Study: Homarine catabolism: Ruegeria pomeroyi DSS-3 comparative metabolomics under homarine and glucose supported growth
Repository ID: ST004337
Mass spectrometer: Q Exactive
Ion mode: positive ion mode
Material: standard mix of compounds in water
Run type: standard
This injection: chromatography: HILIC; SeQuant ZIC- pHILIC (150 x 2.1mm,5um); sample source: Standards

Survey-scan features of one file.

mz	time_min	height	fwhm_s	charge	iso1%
95.0190	0.09	1.5e5	6	-	-
240.2436	0.12	1.5e5	4	-	-
297.2425	0.12	1.2e5	4	-	-
236.0740	0.12	9.7e4	4	-	-
257.1532	0.15	6.3e4	20	-	-
268.1546	0.15	2.4e4	16	-	-
211.1078	0.15	2.2e4	10	-	-
94.0657	0.17	1.3e5	9	-	-
91.0508	0.18	1.6e5	60	-	-
89.0797	0.20	2.9e4	10	-	-
358.2013	0.20	2.7e4	27	-	-
240.1707	0.22	1.8e4	18	-	-
296.0456	0.25	6.9e4	23	-	-
130.0694	0.25	2.1e4	19	-	-
89.1079	0.28	6.0e4	54	-	-
132.0769	0.28	1.9e4	21	-	-
184.8890	0.30	2.6e4	57	-	-
107.9672	0.31	2.9e4	92	-	-
358.2336	0.33	3.0e4	22	-	-
162.9071	0.38	2.8e4	53	-	-
275.1174	0.41	1.8e4	15	-	-
136.0758	0.43	9.5e4	72	-	-
150.0915	0.45	2.3e4	76	-	-
133.0633	0.47	1.9e4	9	-	-
60.0582	0.51	7.6e4	13	-	-
133.0635	0.53	2.1e4	7	-	-
131.1626	0.53	1.8e4	28	-	-
84.0644	0.55	1.2e5	45	-	-
78.9563	0.55	2.8e4	92	-	-
60.0582	0.57	8.1e4	18	-	-
144.9275	0.58	6.7e4	89	-	-
133.0633	0.63	2.0e4	4	-	-
62.9825	0.67	5.6e4	101	-	-
373.9948	0.75	2.3e4	88	-	-
133.0633	0.75	1.9e4	9	-	-
212.0329	0.82	2.1e4	87	-	-
127.0729	0.83	8.0e4	18	-	-
133.0634	0.83	2.3e4	8	-	-
122.5473	0.91	1.8e4	41	-	-
193.0949	0.97	2.4e4	72	-	-
